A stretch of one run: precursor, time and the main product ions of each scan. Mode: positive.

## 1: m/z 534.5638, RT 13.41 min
-----
	534.5630[999]
	296.3295[609]
	531.3886[481]
	532.3922[170]
	297.3327[125]
	268.2975[66]
	239.2345[52]
	256.2609[33]
	280.2614[28]
	531.3557[28]
	408.7887[21]
	532.5469[20]
	296.2566[19]
	298.2724[18]
	254.2816[16]
	282.2780[15]
	532.3586[13]
	266.2827[13]
-----

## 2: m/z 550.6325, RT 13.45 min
-----
	506.5316[999]
	550.6309[687]
	268.2979[395]
	507.5348[390]
	269.3014[72]
	508.5389[54]
	547.3820[37]
	239.2345[26]
-----

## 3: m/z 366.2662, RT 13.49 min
-----
	324.3251[999]
	320.2548[956]
	256.2611[561]
	318.2383[365]
	325.3277[213]
	364.2459[184]
	244.1526[159]
	321.2583[143]
	280.1483[122]
	176.1377[114]
	194.1112[108]
	257.2620[89]
	366.2613[81]
	319.2387[78]
	220.1277[64]
	266.1340[55]
	363.2006[55]
	130.1518[54]
-----

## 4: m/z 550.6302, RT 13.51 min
-----
	550.6310[999]
	506.5316[521]
	507.5349[193]
	268.2978[192]
	546.4070[38]
	269.3009[37]
	547.3790[35]
	266.2818[26]
	508.5407[23]
	504.5168[22]
	177.1073[18]
	548.3824[17]
	280.2598[16]
	239.2331[16]
	264.2671[13]
	256.2622[12]
	429.3202[11]
	310.3076[11]
-----

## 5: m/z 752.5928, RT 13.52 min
-----
	227.1977[999]
	228.2008[171]
	291.2297[110]
	247.2023[61]
	749.5097[31]
	709.3817[30]
	335.2560[29]
	133.0791[25]
	271.2287[24]
	161.0760[23]
	292.2332[23]
	355.0674[22]
	147.0749[22]
	283.2636[21]
	506.5307[21]
	750.5068[20]
-----

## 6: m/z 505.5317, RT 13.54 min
-----
	268.2978[999]
	266.2822[687]
	269.3013[188]
	267.2856[133]
	256.2610[118]
	239.2341[101]
	408.4202[30]
	394.4045[27]
	422.4359[25]
	380.3885[23]
	257.2641[22]
-----

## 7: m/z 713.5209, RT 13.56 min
-----
	713.5205[999]
	711.4314[182]
	227.1975[144]
	228.2009[105]
	133.0800[30]
	177.1086[25]
	366.2615[19]
	709.4547[14]
	709.5073[12]
	503.3091[10]
	711.5731[10]
	367.2614[9]
	496.2700[9]
	229.2017[9]
	506.5276[8]
	221.1354[7]
	553.3362[6]
	368.2375[6]
-----

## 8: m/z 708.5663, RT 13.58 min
-----
	227.1971[999]
	291.2306[179]
	228.2007[142]
	551.3314[113]
	247.2017[68]
	607.3926[60]
	205.1041[52]
	608.3947[47]
	177.1080[42]
	366.2631[40]
	248.2070[33]
	706.4852[33]
	133.0809[33]
	552.3341[32]
	705.4970[32]
	194.1108[31]
	495.2665[30]
	318.2399[29]
-----

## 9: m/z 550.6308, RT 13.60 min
-----
	550.6308[999]
	506.5314[230]
	507.5341[88]
	268.2979[83]
	266.2822[43]
	547.3773[39]
	504.5168[32]
	546.4086[26]
	508.5376[22]
	548.3835[20]
	533.4901[19]
	239.2339[13]
	133.0809[12]
	267.2852[12]
	269.3027[11]
	264.2669[11]
	429.3165[11]
	505.5206[10]
-----

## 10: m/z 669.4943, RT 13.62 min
-----
	669.4946[999]
	667.4067[206]
	311.2932[121]
	227.1970[67]
	228.2002[31]
	312.2951[30]
	133.0804[27]
	666.6432[18]
	378.2263[17]
	666.4304[17]
	177.1082[16]
	283.2608[15]
	667.5522[14]
	667.6439[14]
	665.4769[14]
	665.4276[12]
	263.2337[10]
	221.1354[9]
-----

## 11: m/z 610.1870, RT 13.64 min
-----
	355.0695[999]
	318.2394[577]
	221.0813[416]
	356.0700[353]
	281.0497[339]
	266.9977[246]
	606.4297[217]
	357.0684[197]
	177.1077[149]
	400.9848[147]
	239.0913[132]
	285.0068[108]
	283.2605[96]
	319.2420[95]
	299.0595[94]
	133.0809[89]
	267.9972[84]
	415.0386[79]
-----

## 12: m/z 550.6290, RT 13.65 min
-----
	550.6312[999]
	506.5318[215]
	268.2982[81]
	507.5353[71]
	266.2826[49]
	547.3813[46]
	504.5170[32]
	546.4088[30]
	269.3016[24]
	533.4911[19]
	508.5385[16]
	548.3826[16]
	505.5212[14]
	264.2675[14]
	133.0805[11]
	280.2617[10]
	534.4972[9]
	239.2333[8]
-----

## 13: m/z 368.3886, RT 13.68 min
-----
	368.3888[999]
	256.2613[312]
	320.2556[98]
	324.3257[90]
	283.2623[67]
	257.2655[57]
	325.3280[25]
	244.1535[20]
	321.2590[20]
	280.1506[17]
	366.2601[14]
	220.1274[11]
	200.1988[10]
	194.1115[10]
	311.1667[9]
	258.2699[8]
	176.1394[8]
	222.1068[7]
-----

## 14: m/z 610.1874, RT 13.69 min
-----
	355.0695[999]
	221.0810[364]
	356.0702[357]
	318.2395[338]
	281.0499[265]
	266.9980[212]
	357.0677[180]
	606.4305[147]
	400.9863[113]
	285.0078[110]
	299.0609[101]
	415.0374[83]
	239.0928[78]
	222.0814[69]
	147.0601[66]
	267.9969[63]
	578.4634[60]
	418.9956[58]
-----

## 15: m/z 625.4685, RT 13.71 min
-----
	625.4684[999]
	623.3804[522]
	177.1077[73]
	133.0809[61]
	318.2389[60]
	623.5263[52]
	334.2335[46]
	332.2178[45]
	415.2559[30]
	280.2614[24]
	622.4094[24]
	621.4084[23]
	621.4379[22]
	221.1341[21]
	150.1224[19]
	622.6297[19]
	622.4528[17]
	220.1263[15]
-----

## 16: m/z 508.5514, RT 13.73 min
-----
	268.2980[999]
	506.5315[973]
	508.5450[218]
	269.3016[195]
	266.2824[130]
	256.2614[88]
	239.2343[74]
	267.2857[59]
	505.5190[35]
	504.5159[30]
-----

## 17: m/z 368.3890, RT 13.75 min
-----
	368.3885[999]
	256.2613[310]
	324.3248[260]
	320.2552[217]
	283.2615[194]
	325.3284[59]
	257.2646[56]
	366.2612[38]
	321.2570[36]
	280.1513[35]
	244.1540[27]
	311.1662[26]
	194.1108[22]
	319.2424[19]
	173.0058[19]
	176.1389[18]
	220.1287[17]
	284.2646[16]
-----

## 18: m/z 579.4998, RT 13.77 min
-----
	579.4987[999]
	575.4161[340]
	576.4190[285]
	227.1976[108]
	577.3811[81]
	577.4219[74]
	133.0805[34]
	177.1083[34]
	283.2628[27]
	298.3096[21]
	534.5656[20]
	284.2644[18]
	122.0913[18]
	371.2277[18]
	282.2776[16]
	311.2934[13]
	288.2512[13]
	124.0818[12]
-----

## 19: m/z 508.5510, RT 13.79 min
-----
	506.5316[999]
	268.2980[997]
	508.5459[312]
	269.3015[199]
	266.2824[150]
	256.2614[98]
	239.2340[71]
	267.2856[67]
	505.5195[37]
	504.5163[31]
-----

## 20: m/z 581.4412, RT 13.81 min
-----
	579.3531[999]
	579.4987[912]
	581.4418[415]
	133.0808[65]
	177.1076[62]
	577.4194[53]
	371.2271[49]
	122.0923[44]
	577.3840[44]
	578.3739[43]
	318.2401[38]
	534.5664[33]
	298.3094[32]
	290.2086[32]
	311.2940[27]
	288.2518[25]
	296.2582[24]
	578.6608[23]
-----

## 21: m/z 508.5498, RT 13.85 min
-----
	268.2980[999]
	506.5315[989]
	508.5462[432]
	269.3015[198]
	266.2824[149]
	256.2612[91]
	239.2342[74]
	267.2858[68]
	505.5192[43]
	504.5158[38]
-----

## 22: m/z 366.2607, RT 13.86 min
-----
	320.2547[999]
	324.3250[687]
	318.2392[281]
	256.2615[245]
	366.2609[174]
	321.2584[155]
	244.1543[150]
	364.2475[132]
	194.1105[127]
	176.1387[124]
	280.1501[106]
	257.2647[86]
	325.3283[75]
	363.2656[59]
	363.1971[54]
	210.1058[52]
	319.2417[51]
	206.1105[49]
-----

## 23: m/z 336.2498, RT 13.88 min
-----
	220.1274[999]
	336.2497[600]
	334.2332[501]
	206.1117[465]
	240.2655[445]
	280.2606[252]
	333.1875[236]
	332.2127[213]
	178.1541[210]
	194.1129[191]
	333.1497[180]
	149.1277[148]
	215.1232[141]
	212.1395[125]
	292.2228[122]
	136.0693[120]
	333.2120[120]
	164.1383[117]
-----

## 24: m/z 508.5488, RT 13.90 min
-----
	268.2980[999]
	506.5314[986]
	508.5463[525]
	269.3015[203]
	266.2823[140]
	256.2611[99]
	239.2341[78]
	267.2859[62]
	505.5191[43]
	504.5156[33]
-----

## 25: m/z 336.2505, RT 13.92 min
-----
	220.1272[999]
	334.2348[619]
	336.2495[525]
	240.2661[335]
	206.1112[282]
	178.1552[223]
	333.1877[214]
	333.1510[185]
	280.2606[173]
	241.2679[164]
	292.2229[133]
	212.1389[128]
	121.0963[122]
	261.2203[112]
	296.2917[109]
	333.3309[106]
	297.2866[104]
	278.2478[99]
-----

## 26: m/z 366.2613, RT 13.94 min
-----
	320.2554[999]
	324.3250[704]
	318.2392[358]
	256.2622[229]
	321.2582[187]
	364.2460[178]
	325.3296[168]
	176.1392[164]
	280.1503[148]
	194.1118[140]
	244.1536[126]
	366.2620[110]
	322.1966[103]
	215.0323[103]
	220.1273[96]
	363.1967[89]
	363.1626[72]
	364.2098[69]
-----

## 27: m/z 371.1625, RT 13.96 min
-----
	368.4247[999]
	283.2617[416]
	324.3249[294]
	369.4283[293]
	371.1631[218]
	368.3882[180]
	369.2969[142]
	284.2643[92]
	325.3281[84]
	256.2613[80]
	369.3895[57]
	369.2611[56]
	176.1389[45]
	321.2591[37]
	244.1546[35]
	311.2927[30]
	220.1274[27]
	224.1220[25]
-----

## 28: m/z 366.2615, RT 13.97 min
-----
	320.2552[999]
	324.3253[940]
	318.2390[287]
	176.1390[242]
	244.1540[204]
	321.2585[201]
	325.3291[186]
	256.2604[164]
	364.2461[154]
	280.1515[136]
	366.2619[127]
	194.1106[115]
	363.1992[104]
	319.2426[91]
	190.0827[89]
	232.0880[83]
	205.0370[83]
	222.1063[67]
-----

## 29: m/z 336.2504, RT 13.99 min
-----
	220.1273[999]
	206.1112[377]
	336.2508[371]
	240.2662[360]
	334.2361[286]
	215.0321[280]
	280.2613[239]
	178.1545[219]
	241.2686[202]
	333.1897[177]
	232.0902[177]
	221.1311[164]
	333.3156[126]
	332.3302[125]
	297.2884[125]
	194.1105[111]
	334.2735[99]
	292.2234[87]
-----

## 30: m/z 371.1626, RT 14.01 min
-----
	368.4250[999]
	283.2615[733]
	324.3252[411]
	371.1626[350]
	369.4285[278]
	284.2644[115]
	368.3880[114]
	232.0895[105]
	325.3286[90]
	369.2968[88]
	244.1543[48]
	255.2303[41]
	369.3901[41]
	369.2606[31]
	256.2612[31]
	176.1389[31]
	194.1109[29]
	321.2591[28]
-----

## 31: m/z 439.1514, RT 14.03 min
-----
	371.1625[999]
	372.1659[202]
	437.2373[86]
	232.0887[45]
	373.1624[45]
	383.1844[34]
	389.1735[31]
-----

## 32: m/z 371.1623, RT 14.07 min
-----
	283.2614[999]
	324.3250[933]
	368.4249[727]
	369.4283[217]
	371.1626[189]
	325.3286[182]
	284.2651[179]
	232.0889[69]
	369.2979[50]
	369.3860[39]
	368.3893[38]
	326.3304[28]
	255.2296[26]
	308.2933[25]
	311.2932[24]
-----

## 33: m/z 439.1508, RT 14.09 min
-----
	371.1625[999]
	372.1665[186]
	437.2367[135]
	373.1625[38]
	232.0892[36]
	340.3200[33]
	389.1719[31]
	239.1463[26]
	396.3832[26]
	133.0810[22]
-----

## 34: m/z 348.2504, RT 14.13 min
-----
	137.1019[999]
	236.1227[892]
	248.1227[838]
	194.1108[662]
	222.1068[533]
	304.1866[460]
	210.1062[439]
	220.1273[426]
	279.2283[416]
	276.1553[415]
	217.8581[385]
	206.1111[371]
	283.2617[315]
	233.1728[311]
	284.2651[295]
	262.1393[268]
	346.3455[260]
	345.1875[252]
-----

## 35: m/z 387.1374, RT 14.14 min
-----
	324.3251[999]
	385.2930[765]
	325.3283[209]
	296.3292[133]
	297.2785[108]
	170.0066[107]
	184.0228[78]
	233.1724[65]
	117.0872[46]
	137.1032[41]
	158.0056[36]
	183.9970[36]
	333.1491[34]
	194.1108[33]
	180.0965[32]
	384.3616[31]
	186.0168[29]
	384.4189[29]
-----

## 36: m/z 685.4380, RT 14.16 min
-----
	685.4386[999]
	371.1622[327]
	233.1729[133]
	552.3339[132]
	608.3967[109]
	496.2705[101]
	341.0173[87]
	605.4274[69]
	372.1667[68]
	318.2388[66]
	311.2933[62]
	283.2607[61]
	336.2510[50]
	553.3362[48]
	609.4011[47]
	177.1072[46]
	366.2587[46]
	355.0679[44]
-----

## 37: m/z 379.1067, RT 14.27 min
-----
	137.1021[999]
	138.1052[117]
	194.1113[110]
	190.0829[110]
	376.2040[72]
	332.2191[68]
	153.0967[65]
	210.1052[65]
	335.2046[56]
	336.2470[52]
	270.2404[45]
	333.1829[44]
	274.0841[41]
	220.1266[37]
	123.0873[36]
	154.9986[36]
	170.0062[36]
	353.2098[36]
-----

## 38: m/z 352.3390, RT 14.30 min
-----
	254.8667[999]
	272.8761[545]
	349.1820[500]
	164.8688[433]
	258.8600[317]
	210.8754[276]
	168.8637[237]
	137.1010[223]
	255.8659[211]
	172.8576[156]
	350.2285[156]
	200.8544[140]
	350.1878[135]
	169.8631[134]
	218.8662[131]
	239.8645[131]
	196.8593[127]
	252.8734[124]
-----

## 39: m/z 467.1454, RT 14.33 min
-----
	169.9987[999]
	141.9532[831]
	335.1888[794]
	170.1126[698]
	367.8029[529]
	381.1175[511]
	277.2144[502]
	261.2180[445]
	184.0160[437]
	172.8574[425]
	311.0236[425]
	198.0291[414]
	369.0814[414]
	401.1288[408]
	336.1732[365]
	368.8028[357]
	226.2487[353]
	263.2344[343]
-----

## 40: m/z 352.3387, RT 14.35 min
-----
	349.1840[999]
	137.1028[746]
	203.8610[671]
	164.8694[669]
	172.8575[669]
	254.8657[604]
	272.8773[498]
	236.1248[452]
	210.8752[428]
	194.1105[411]
	190.8690[378]
	154.9976[347]
	350.2266[311]
	133.9238[310]
	225.8380[297]
	295.2726[293]
	201.8610[280]
	219.8598[275]
-----

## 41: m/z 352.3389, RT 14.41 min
-----
	172.8575[999]
	254.8662[723]
	349.1829[688]
	201.8605[505]
	168.8618[478]
	190.8683[446]
	202.8674[400]
	184.8574[379]
	186.8744[375]
	258.8593[365]
	232.7677[359]
	236.8302[341]
	191.0166[337]
	299.7861[319]
	208.8792[317]
	199.8684[293]
	203.8620[290]
	230.8669[287]
-----

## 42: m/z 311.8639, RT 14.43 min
-----
	185.8891[999]
	203.9003[600]
	172.8572[566]
	162.8279[462]
	221.9108[432]
	224.8317[329]
	247.2028[290]
	168.8631[289]
	212.8651[275]
	164.8245[246]
	190.8682[238]
	180.8408[230]
	190.8363[187]
	213.8965[186]
	242.8402[184]
	170.8619[176]
	164.8700[166]
	186.8735[161]
-----

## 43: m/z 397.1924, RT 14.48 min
-----
	141.9661[999]
	306.7567[988]
	172.8566[945]
	253.9945[929]
	209.0449[833]
	154.9991[795]
	184.8569[795]
	169.0138[758]
	260.8069[752]
	248.8732[746]
	172.9848[703]
	246.8613[687]
	140.9832[666]
	228.0281[655]
	265.8559[634]
	229.8560[623]
	155.9810[612]
	201.8601[612]
-----

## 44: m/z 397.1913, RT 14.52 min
-----
	141.9532[999]
	268.1091[536]
	195.1177[526]
	184.0135[503]
	169.9969[484]
	302.8488[440]
	337.7929[440]
	226.0609[422]
	247.8638[392]
	290.8348[378]
	335.1898[352]
	336.8147[315]
	265.8573[308]
	313.7770[278]
	238.8318[273]
	311.1630[273]
	244.8737[264]
	258.8589[262]
-----

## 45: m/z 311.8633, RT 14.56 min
-----
	277.2138[999]
	293.2090[864]
	279.2299[748]
	265.8580[727]
	283.8681[712]
	295.2237[599]
	254.8664[502]
	242.8419[426]
	224.8292[424]
	238.8253[424]
	272.8783[417]
	261.2195[356]
	248.8315[350]
	232.7669[344]
	141.0850[296]
	185.8886[246]
	225.0410[240]
	268.9085[232]
-----

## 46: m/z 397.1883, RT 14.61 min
-----
	141.9527[999]
	253.9957[899]
	335.1893[736]
	226.0614[620]
	184.0131[591]
	319.7798[550]
	198.0293[517]
	169.9984[511]
	336.1903[473]
	265.8571[429]
	288.8566[414]
	212.0461[360]
	308.1441[358]
	144.9530[349]
	292.9965[349]
	310.1559[334]
	356.0671[322]
	154.9990[319]
-----

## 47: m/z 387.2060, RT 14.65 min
-----
	149.0185[999]
	231.8948[431]
	218.8628[323]
	275.8867[292]
	167.0278[278]
	129.0491[251]
	280.2599[245]
	371.1986[243]
	286.8719[239]
	255.8276[227]
	335.1900[223]
	298.9012[221]
	268.8008[212]
	195.9541[210]
	210.8314[210]
	252.9912[202]
	194.1124[200]
	212.0474[200]
-----

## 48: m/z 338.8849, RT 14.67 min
-----
	255.8300[999]
	301.8360[568]
	273.8404[513]
	282.2782[488]
	283.8684[480]
	158.9561[409]
	325.2921[392]
	258.8615[356]
	240.2302[320]
	292.8774[316]
	275.8385[314]
	265.8587[305]
	248.8304[284]
	275.8892[274]
	257.8238[257]
	293.8554[242]
	272.8528[241]
	246.8804[234]
-----

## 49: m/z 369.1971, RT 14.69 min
-----
	141.9667[999]
	248.8305[957]
	185.8883[790]
	236.8531[706]
	224.8295[688]
	200.8642[674]
	143.8536[669]
	272.7932[641]
	203.9004[637]
	226.8275[637]
	162.8288[618]
	207.8385[613]
	216.7976[599]
	262.8008[572]
	207.9897[539]
	195.8257[502]
	206.8403[474]
	193.8314[446]
-----

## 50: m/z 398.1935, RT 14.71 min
-----
	335.1894[999]
	169.9975[957]
	198.0298[810]
	212.0465[688]
	256.8369[556]
	266.1647[556]
	141.9561[545]
	254.0962[541]
	283.8668[489]
	331.1761[479]
	396.4210[475]
	224.1204[458]
	240.0784[454]
	338.8839[444]
	226.0632[433]
	267.8525[412]
	225.8559[384]
	307.8569[381]
-----

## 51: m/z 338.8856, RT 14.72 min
-----
	255.8313[999]
	301.8356[514]
	325.2914[484]
	282.2774[421]
	258.8609[416]
	273.8418[398]
	283.8682[382]
	279.2295[371]
	240.2299[370]
	272.8322[343]
	292.8760[301]
	238.8259[284]
	257.8287[245]
	293.8978[242]
	158.9561[229]
	265.8673[226]
	275.8394[213]
	275.8864[208]
-----

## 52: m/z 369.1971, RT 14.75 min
-----
	272.7946[999]
	244.7895[917]
	172.8566[793]
	201.8601[793]
	253.9953[637]
	210.0058[619]
	276.8711[614]
	221.9117[605]
	223.8412[605]
	280.8139[600]
	237.8634[564]
	208.8378[550]
	273.8435[509]
	252.8686[472]
	233.8340[454]
	283.0718[449]
	192.8333[435]
	193.8261[431]
-----

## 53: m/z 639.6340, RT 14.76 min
-----
	639.6326[999]
	311.3113[120]
	329.3239[109]
	605.4299[90]
	507.3193[81]
	606.4295[71]
	607.4311[38]
	508.3217[37]
	387.3106[36]
	616.9789[29]
	510.3165[28]
	194.1112[27]
	133.0442[26]
	623.4352[26]
	508.8411[24]
	541.1320[23]
	583.6790[23]
	495.7550[22]
-----

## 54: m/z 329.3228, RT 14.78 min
-----
	244.7941[999]
	246.8587[645]
	285.2769[516]
	245.8006[400]
	262.8051[400]
	243.8028[353]
	266.8664[352]
	286.8305[337]
	201.9510[333]
	285.8218[314]
	248.8544[251]
	303.8333[251]
	326.2932[240]
	247.7978[191]
	277.2132[178]
	263.8128[176]
	249.7959[170]
	282.2756[162]
-----

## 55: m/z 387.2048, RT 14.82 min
-----
	149.0189[999]
	371.2262[977]
	346.0405[807]
	309.9386[587]
	310.1576[542]
	345.8429[444]
	372.8563[412]
	327.8521[396]
	348.1569[373]
	218.8641[370]
	347.8177[364]
	167.0298[361]
	328.8136[354]
	301.8374[341]
	147.0616[335]
	233.9833[326]
	370.8517[319]
	129.0485[316]
-----

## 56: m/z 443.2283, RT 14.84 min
-----
	184.0144[999]
	172.8586[650]
	240.0771[609]
	279.7598[581]
	159.9629[544]
	226.0600[498]
	155.9815[445]
	169.9979[421]
	211.1420[418]
	190.8672[383]
	196.0159[377]
	268.1055[350]
	310.1571[331]
	309.1457[322]
	307.8648[315]
	244.0275[297]
	272.8060[281]
	308.0746[281]
-----

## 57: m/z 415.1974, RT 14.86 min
-----
	271.1558[999]
	415.1986[675]
	413.2639[587]
	388.2127[567]
	338.1893[520]
	310.1578[485]
	331.8590[482]
	373.1890[479]
	374.1713[476]
	301.8365[421]
	309.1742[415]
	329.1692[406]
	370.1992[406]
	312.1749[356]
	373.7621[356]
	355.8031[345]
	302.8123[342]
	244.0437[333]
-----

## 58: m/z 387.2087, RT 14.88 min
-----
	149.0185[999]
	173.9930[164]
	174.9656[164]
	139.9871[161]
	217.8558[144]
	167.9368[135]
	230.8886[135]
	150.0235[131]
	283.8696[130]
	161.9122[126]
	149.1266[121]
	243.9636[121]
	214.8693[120]
	209.0480[119]
	222.8068[116]
	155.9823[113]
	244.8342[113]
	275.8501[111]
-----

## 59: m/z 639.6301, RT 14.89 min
-----
	639.6315[999]
	329.3222[177]
	605.4290[125]
	507.3185[83]
	311.3112[78]
	606.4313[58]
	312.3127[48]
	371.3147[46]
	509.3255[39]
	508.3226[35]
	387.3095[31]
	296.9931[27]
	607.4247[27]
	563.0432[27]
	497.6970[26]
	149.0400[25]
	510.6632[24]
	513.0604[23]
-----

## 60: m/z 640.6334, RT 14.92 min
-----
	311.3118[999]
	329.3221[277]
	185.1676[259]
	149.0396[234]
	133.0447[204]
	605.4338[202]
	507.3206[198]
	330.3239[188]
	606.4329[188]
	318.7895[156]
	372.7685[149]
	157.1379[147]
	313.2711[147]
	516.9658[144]
	218.1997[141]
	227.2162[138]
	282.2761[138]
	508.3221[138]
-----

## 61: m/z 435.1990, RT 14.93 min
-----
	310.1579[999]
	338.1898[244]
	356.1995[225]
	254.0934[213]
	240.0764[213]
	212.0452[189]
	226.0618[189]
	233.1723[168]
	397.1900[166]
	268.1105[159]
	169.9984[153]
	141.9542[145]
	184.0139[137]
	311.1607[128]
	266.1675[125]
	282.1267[107]
	356.1629[103]
	198.0299[85]
-----

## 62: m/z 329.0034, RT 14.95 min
-----
	246.8598[999]
	244.7941[883]
	285.8205[851]
	262.8057[842]
	285.2766[648]
	245.8033[534]
	286.8307[502]
	266.8656[479]
	248.8557[456]
	243.8036[410]
	201.9526[391]
	325.2898[367]
	254.8664[358]
	282.2768[349]
	326.2952[344]
	303.8332[333]
	272.8764[312]
	174.9880[310]
-----

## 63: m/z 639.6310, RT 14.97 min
-----
	639.6313[999]
	329.3244[103]
	605.4310[94]
	311.3120[73]
	508.3192[60]
	606.4289[46]
	387.3091[37]
	507.3179[32]
	623.4357[32]
	607.4340[30]
	602.4003[29]
	525.3219[27]
	405.3214[26]
	312.3115[24]
	446.1091[24]
	458.9510[23]
	554.6678[20]
	540.6450[19]
-----

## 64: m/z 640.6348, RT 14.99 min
-----
	640.6351[999]
	311.3101[208]
	605.4288[197]
	329.3217[173]
	507.3175[127]
	606.4334[124]
	508.3212[68]
	311.8624[64]
	509.3178[54]
	312.3153[52]
	371.3174[46]
	510.3197[44]
	537.7000[44]
	581.1155[44]
	477.8967[41]
	607.4255[40]
	604.7617[40]
	347.3321[40]
-----

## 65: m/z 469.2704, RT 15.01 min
-----
	338.1913[999]
	339.1931[235]
	294.1989[198]
	215.9732[173]
	295.2000[164]
	184.0133[134]
	310.1585[127]
	141.9533[122]
	425.2248[111]
	254.0947[106]
	335.1900[101]
	240.0788[100]
	384.1948[98]
	433.2119[92]
	420.2205[88]
	371.1698[87]
	296.1440[85]
	414.8093[79]
-----

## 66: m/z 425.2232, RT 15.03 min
-----
	310.1591[999]
	338.1898[680]
	369.1958[524]
	405.1752[349]
	346.1357[316]
	339.1947[312]
	141.9530[311]
	406.0782[248]
	405.2173[229]
	239.1481[217]
	311.1593[217]
	388.1656[211]
	406.1779[209]
	294.1978[185]
	341.1984[173]
	133.0449[163]
	282.2771[158]
	387.1677[153]
-----

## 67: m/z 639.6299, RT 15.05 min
-----
	639.6308[999]
	605.4280[95]
	329.3210[89]
	507.3208[61]
	509.3194[37]
	405.3218[37]
	606.4320[36]
	311.3118[34]
	330.3270[30]
	508.3173[27]
	312.3177[25]
	623.4469[24]
	371.3183[23]
	562.6329[22]
	313.2933[22]
	385.3275[21]
	561.8859[20]
	149.0388[20]
-----

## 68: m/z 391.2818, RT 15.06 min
-----
	149.0182[999]
	329.1768[398]
	311.1669[349]
	195.1191[301]
	207.0284[240]
	129.0482[224]
	147.0600[211]
	252.0756[163]
	246.8624[153]
	255.8290[148]
	328.8683[148]
	309.8478[145]
	150.0231[140]
	181.9998[140]
	258.8965[140]
	305.8568[138]
	309.0394[129]
	312.1697[129]
-----

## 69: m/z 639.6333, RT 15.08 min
-----
	639.6324[999]
	329.3225[115]
	507.3203[81]
	311.3132[75]
	605.4299[74]
	606.4313[66]
	608.4301[44]
	607.4316[42]
	508.3229[42]
	405.3221[35]
	371.3160[31]
	388.3094[31]
	616.9747[28]
	444.7598[27]
	133.0454[25]
	481.6834[24]
	556.6616[22]
	481.0485[22]
-----

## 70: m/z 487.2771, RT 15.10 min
-----
	311.1660[999]
	212.0469[865]
	159.9644[775]
	197.0092[768]
	227.9807[686]
	336.7831[671]
	338.1904[656]
	340.2055[656]
	402.8852[641]
	345.0219[634]
	397.2256[597]
	444.2566[589]
	307.1528[581]
	308.1449[581]
	240.8196[574]
	310.1571[567]
	252.1037[559]
	273.8339[559]
-----

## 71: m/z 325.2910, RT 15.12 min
-----
	185.8910[999]
	279.0909[914]
	172.8573[854]
	242.7973[837]
	191.8696[679]
	203.9005[623]
	284.2909[589]
	210.8432[546]
	237.8307[521]
	214.7998[504]
	200.8647[474]
	207.8253[461]
	235.8317[461]
	162.8275[435]
	225.8038[414]
	190.8662[389]
	244.7939[389]
	205.8363[359]
-----

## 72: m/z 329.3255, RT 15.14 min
-----
	244.7928[999]
	254.8650[784]
	262.8055[775]
	272.8763[610]
	285.2762[600]
	227.1978[572]
	174.9885[528]
	246.8571[493]
	245.8051[484]
	266.8654[430]
	225.8362[405]
	235.8318[401]
	326.2939[398]
	219.9643[395]
	248.8546[379]
	201.9505[364]
	236.9006[354]
	218.8631[351]
-----

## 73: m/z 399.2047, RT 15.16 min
-----
	226.8261[999]
	142.0021[805]
	249.8606[805]
	177.9867[783]
	141.9528[753]
	160.9856[753]
	129.9656[731]
	169.0131[723]
	158.9685[693]
	187.9725[656]
	251.0704[649]
	249.8266[581]
	279.2155[574]
	248.8450[559]
	248.8961[559]
	299.8515[559]
	277.1041[552]
	264.8491[544]
-----

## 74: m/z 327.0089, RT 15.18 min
-----
	242.7962[999]
	285.2767[844]
	244.7939[753]
	325.2921[746]
	283.8268[546]
	260.8073[419]
	243.8047[382]
	246.8611[313]
	262.8069[269]
	279.0925[267]
	272.8770[245]
	280.0953[244]
	287.0394[244]
	285.8190[237]
	261.8154[216]
	174.9879[212]
	282.2810[209]
	263.8124[203]
-----

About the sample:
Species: Aspergillus niger
Instrument: impact II
Study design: Aspergillus niger ATCC 1015 was grown in three different media (YPD, AF6 and EG:JM) to compare its metabolite profiles.
Medium: EG:JM
Strain: ATCC 1015
Study: Aspergillus niger ATCC 1015 in different media
